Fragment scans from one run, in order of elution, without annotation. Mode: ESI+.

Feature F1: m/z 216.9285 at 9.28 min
80.949	100
90.977	97
136.085	35
148.077	87
150.933	27
153.093	45
173.987	35
199.115	32
200.066	43
215.085	30
215.127	33
215.156	30

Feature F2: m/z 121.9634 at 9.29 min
83.053	9
121.966	100

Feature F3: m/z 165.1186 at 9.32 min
83.062	5
84.023	6
84.044	4
106.018	7
107.061	8
108.056	10
122.073	5
123.093	10
124.086	100
125.079	9
137.093	4
148.085	11
149.089	6

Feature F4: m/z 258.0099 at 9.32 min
87.976	8
90.977	100
91.981	11
95.071	7
104.004	11
122.017	7
135.066	7
144.072	11
187.085	5
190.020	6
190.043	6
190.902	7
190.972	6
191.019	6
195.974	8
199.094	6
218.121	6
240.263	9
242.102	6

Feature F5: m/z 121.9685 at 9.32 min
82.062	7
83.061	7
121.966	100

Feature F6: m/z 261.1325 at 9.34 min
90.977	6
92.981	6
126.027	14
145.088	7
150.097	7
184.104	7
191.093	5
193.103	8
203.158	8
204.048	5
235.106	9
243.012	7
259.312	6
261.130	100

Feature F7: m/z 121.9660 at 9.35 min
88.935	10
95.060	13
121.965	100

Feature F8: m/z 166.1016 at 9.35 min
83.060	4
84.045	6
107.060	4
123.092	4
124.086	100
125.078	12
148.087	9

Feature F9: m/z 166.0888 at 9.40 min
83.060	5
107.060	5
123.089	4
124.087	100
125.075	8
148.089	9

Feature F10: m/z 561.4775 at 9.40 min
80.947	6
87.977	6
90.980	8
158.961	15
226.950	20
227.958	6
258.728	6
263.968	8
279.123	6
281.297	6
282.281	23
299.085	11
310.307	12
337.113	6
430.960	6
475.362	7
515.311	8
541.422	6
558.967	7
559.373	100
559.520	38
559.876	9

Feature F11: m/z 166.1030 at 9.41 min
83.060	8
107.058	4
124.087	100
125.074	14
148.090	12

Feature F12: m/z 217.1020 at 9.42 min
80.946	32
90.976	15
134.080	4
158.969	4
160.059	3
173.102	6
173.982	4
176.057	6
189.096	6
190.095	3
200.166	4
217.105	100

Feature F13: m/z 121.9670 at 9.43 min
82.062	7
121.964	100

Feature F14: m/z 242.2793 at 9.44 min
107.965	20
128.954	8
173.986	9
177.011	9
183.154	9
200.117	8
202.107	6
220.858	9
223.137	13
223.219	8
229.272	10
242.283	100

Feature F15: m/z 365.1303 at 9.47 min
85.098	11
90.976	100
123.040	8
137.058	7
158.968	56
191.076	17
213.983	12
226.763	15
226.952	75
229.001	12
230.088	13
248.163	14
251.091	13
253.888	8
273.176	11
307.154	9
309.209	10
363.184	11
363.232	10
363.260	14

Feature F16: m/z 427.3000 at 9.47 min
87.978	5
90.976	38
101.061	5
101.070	7
123.039	5
133.024	7
162.991	6
164.916	5
181.081	6
189.019	6
190.902	6
196.118	5
202.968	7
213.926	8
226.949	15
250.149	9
290.963	6
295.160	8
353.141	5
425.197	9
425.281	5
427.305	100

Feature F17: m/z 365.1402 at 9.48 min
90.976	16
99.079	3
157.090	4
158.964	24
163.075	3
165.092	5
176.115	4
182.969	5
184.894	6
196.205	3
226.952	17
291.126	5
292.086	4
295.893	4
306.143	3
317.209	4
324.131	4
333.138	4
336.194	5
362.933	4
363.170	6
365.137	100

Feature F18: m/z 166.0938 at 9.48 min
124.087	100
125.085	7
148.087	8

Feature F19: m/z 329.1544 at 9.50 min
90.977	3
125.090	6
137.056	4
158.969	4
165.116	4
180.829	8
183.067	4
187.981	4
191.192	6
207.124	9
225.074	6
229.168	4
246.970	5
255.125	9
263.963	5
283.157	8
287.133	6
287.207	4
320.821	5
327.136	7
327.180	10
329.157	100

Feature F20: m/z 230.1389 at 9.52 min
87.068	10
92.979	5
107.059	17
124.092	8
148.087	29
149.066	7
159.064	7
160.911	8
162.906	12
177.795	11
184.888	50
188.085	8
189.115	7
190.121	6
190.993	8
199.013	6
213.116	7
230.140	100

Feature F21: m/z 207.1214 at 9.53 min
80.946	5
83.049	7
83.060	6
84.044	7
110.074	7
113.063	9
114.962	7
124.087	19
127.084	7
141.974	5
148.085	21
150.064	20
164.126	11
165.113	48
166.079	6
166.108	7
167.125	8
179.124	6
190.098	9
205.116	5
207.122	100

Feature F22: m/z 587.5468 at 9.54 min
81.034	6
195.970	14
247.303	6
256.961	5
274.963	6
281.005	6
300.957	9
311.302	16
320.865	5
378.170	6
391.889	6
393.920	6
419.861	8
450.406	5
452.163	8
460.442	6
583.964	6
584.055	10
584.415	10
584.723	20
585.503	6
587.548	100

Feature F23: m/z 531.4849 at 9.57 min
90.977	19
122.020	5
140.072	6
158.963	33
195.017	5
216.917	6
226.952	91
228.960	12
263.958	8
267.003	6
292.203	6
352.808	6
360.219	6
368.956	5
398.157	5
409.005	7
416.960	5
520.738	6
528.381	5
529.269	9
529.360	9
531.485	100

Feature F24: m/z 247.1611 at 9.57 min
80.939	4
87.976	9
90.977	4
124.085	100
125.091	14
145.939	4
148.084	9
162.998	7
165.111	5
169.092	5
206.147	14
207.133	4
247.164	9

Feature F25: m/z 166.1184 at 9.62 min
85.043	4
124.087	100
125.080	16
148.086	5

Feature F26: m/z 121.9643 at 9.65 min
82.060	12
87.081	13
121.964	100

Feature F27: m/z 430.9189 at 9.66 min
90.974	16
91.121	5
91.979	8
147.000	7
147.019	5
158.965	15
163.000	7
165.129	6
169.087	6
176.095	6
217.104	6
226.953	100
306.135	5
324.895	6
325.255	5
359.338	5
363.154	6
428.220	9
428.320	12
429.246	9
429.284	27
429.319	17

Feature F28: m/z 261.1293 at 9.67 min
90.946	4
90.976	20
125.034	4
126.029	11
158.963	3
160.083	4
202.106	4
219.126	6
242.153	4
261.132	100

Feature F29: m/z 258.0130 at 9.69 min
87.972	6
90.977	100
97.102	6
104.007	6
105.006	6
106.073	7
120.984	6
121.990	5
147.016	6
172.005	5
172.085	5
186.083	5
189.006	8
190.018	14
190.046	4
191.024	20
212.105	4
218.124	6
220.981	7

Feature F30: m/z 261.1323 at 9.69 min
90.977	12
105.001	6
125.033	6
125.993	6
126.027	21
144.083	6
158.958	13
177.011	6
195.972	5
203.091	6
206.128	8
209.912	6
233.897	7
259.112	5
261.131	100

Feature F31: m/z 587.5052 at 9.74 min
87.043	6
157.125	6
195.975	8
198.142	5
216.890	6
216.924	6
226.970	5
235.970	5
264.187	8
300.954	6
315.965	5
317.127	5
323.977	6
331.266	6
368.947	6
404.263	6
437.228	5
494.883	6
524.323	5
553.339	6
560.361	8
587.498	100

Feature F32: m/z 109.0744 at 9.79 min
108.079	13
109.076	100

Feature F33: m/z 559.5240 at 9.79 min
90.979	81
97.079	68
158.965	98
195.966	85
200.955	91
226.951	100
236.997	49
258.954	57
263.958	55
279.183	77
295.893	51
299.035	57
319.885	49
325.163	57
333.266	87
346.959	72
398.110	64
475.976	62
516.360	51
533.045	51
556.415	100
557.578	51

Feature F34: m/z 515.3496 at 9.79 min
80.947	15
90.978	10
141.040	7
158.963	8
184.888	9
204.237	8
244.027	7
251.129	7
252.976	8
283.263	9
293.140	8
321.907	7
344.099	8
376.176	8
411.268	9
469.294	7
469.329	14
512.205	8
513.301	12
513.343	7
513.413	11
515.356	100

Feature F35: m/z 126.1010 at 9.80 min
84.042	26
84.080	30
108.082	63
124.087	29
126.103	100

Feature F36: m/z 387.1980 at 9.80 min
87.974	6
90.980	14
105.000	7
148.011	14
190.015	8
191.020	6
211.147	6
215.994	6
218.918	8
223.100	6
253.940	7
254.981	10
255.120	8
256.114	10
268.943	7
279.109	6
317.083	8
333.169	8
341.191	18
342.095	7
385.253	32
387.199	100

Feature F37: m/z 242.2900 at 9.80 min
87.980	94
90.977	91
107.945	57
107.973	72
172.978	53
173.986	100
198.089	68

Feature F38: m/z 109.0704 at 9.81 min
83.058	100

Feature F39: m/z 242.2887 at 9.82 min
85.100	30
90.977	92
99.086	45
107.964	100
123.079	30
126.069	27
128.146	31
152.968	80
157.061	41
159.094	30
159.119	28
162.986	30
163.126	28
173.123	38
175.030	30
183.207	42
184.985	41
188.136	30
202.094	30
214.157	27
229.132	25

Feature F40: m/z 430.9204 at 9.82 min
90.976	34
103.037	4
158.964	12
170.033	6
184.883	8
190.021	5
213.052	5
220.028	4
226.950	100
227.951	6
293.149	4
317.145	5
317.900	7
361.138	4
362.935	9
428.312	22
429.285	29
429.326	11
429.368	5

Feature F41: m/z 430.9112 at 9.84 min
90.978	19
133.020	8
148.979	7
158.962	47
169.040	8
210.069	9
226.954	100
235.136	9
238.025	10
246.996	12
251.086	8
253.899	12
254.146	8
293.099	13
294.946	12
296.975	7
319.167	12
418.853	8
427.325	11
428.299	36
429.291	59
429.323	31

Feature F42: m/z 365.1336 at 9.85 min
90.976	41
97.065	4
98.917	4
105.005	7
116.042	6
127.105	5
158.961	22
163.078	5
170.033	4
181.044	3
223.090	4
226.953	38
229.118	4
261.151	3
265.144	4
295.119	4
300.140	3
308.965	6
320.177	3
325.218	3
363.188	11
365.134	100

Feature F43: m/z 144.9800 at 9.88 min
85.040	4
121.966	100
123.964	6
131.961	10
144.982	31

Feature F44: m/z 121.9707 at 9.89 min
121.054	10
121.076	14
121.922	10
121.965	100
122.096	95

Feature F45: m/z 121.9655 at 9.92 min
80.049	14
82.064	23
107.068	16
120.084	20
121.966	100

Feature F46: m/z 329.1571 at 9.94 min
87.976	10
90.975	28
105.986	5
124.089	4
149.059	6
158.963	8
183.068	5
188.891	6
190.019	4
190.969	4
195.962	7
197.077	6
202.095	4
207.124	9
207.148	6
208.907	5
262.937	5
263.890	5
286.130	4
327.142	6
327.246	4
329.160	100

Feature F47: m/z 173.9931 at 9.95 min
87.976	69
89.990	50
107.972	100
130.088	61
135.055	69
158.070	69
161.092	75

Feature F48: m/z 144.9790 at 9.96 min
104.046	4
121.966	100
123.962	4
131.961	12
144.982	31

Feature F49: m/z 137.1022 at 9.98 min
95.064	42
120.093	58
121.086	49
122.083	100

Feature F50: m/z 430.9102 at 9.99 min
90.976	51
158.965	13
169.038	10
184.887	7
190.030	6
226.894	5
226.952	100
228.271	5
233.004	5
260.200	5
287.014	4
292.973	6
293.982	6
294.938	5
296.095	4
297.077	5
301.014	5
362.923	13
363.099	5
428.307	24
429.286	24
429.312	28

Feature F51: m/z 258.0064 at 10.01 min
87.978	20
90.976	100
147.016	18
155.960	6
171.997	8
188.117	7
189.011	9
190.024	22
190.974	9
197.176	6
199.087	9
216.110	6
217.097	8
256.252	6

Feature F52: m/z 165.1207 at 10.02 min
83.060	13
107.058	10
123.082	4
124.086	100
125.069	11
146.073	7
148.090	12
149.068	4

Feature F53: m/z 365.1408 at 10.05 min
87.979	7
90.977	60
151.100	10
155.065	6
158.967	39
163.020	9
163.134	8
168.037	6
184.888	6
226.951	38
228.954	11
241.130	6
251.083	8
265.143	9
268.114	9
274.016	12
299.144	7
307.161	13
321.920	6
324.150	8
363.188	13
365.136	100

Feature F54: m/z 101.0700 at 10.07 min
83.065	3
83.081	3
84.043	2
101.071	100

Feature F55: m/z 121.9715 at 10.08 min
95.059	100

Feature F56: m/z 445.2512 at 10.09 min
90.979	32
197.073	13
206.009	11
225.074	15
254.039	10
263.960	16
269.170	9
276.036	13
285.129	11
292.210	14
311.108	9
312.016	10
317.096	11
331.946	40
338.967	11
359.268	10
375.103	10
399.241	16
408.752	9
443.224	17
443.298	23
443.339	100

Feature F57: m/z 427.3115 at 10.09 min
90.976	100
134.071	10
147.012	9
182.926	9
185.053	9
189.063	16
190.977	10
191.020	10
226.950	56
233.119	8
239.042	9
259.052	8
263.225	9
281.143	11
319.138	8
333.093	11
335.117	13
343.218	10
345.046	9
358.168	13
387.000	9
425.458	9

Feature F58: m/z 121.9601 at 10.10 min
83.060	100
94.065	74
95.929	53

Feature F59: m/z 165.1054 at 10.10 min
81.044	4
83.069	6
107.059	4
124.087	100
148.087	10

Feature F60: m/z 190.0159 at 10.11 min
87.977	32
104.009	100
105.002	9
105.909	6
122.018	6
129.005	6
145.024	6
147.012	13
147.091	5
149.082	7
150.065	5
161.102	6
162.114	6
172.090	7
172.115	9
173.108	6
174.099	6

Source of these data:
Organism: Homo sapiens
MS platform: impact
Run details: extract: ethanol-water (9:1); clinical group: healthy; material: feces; time: day 18; method: C18 reverse phase, ESI positive, Maxis Impact HD
Data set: Malawi Legume Study
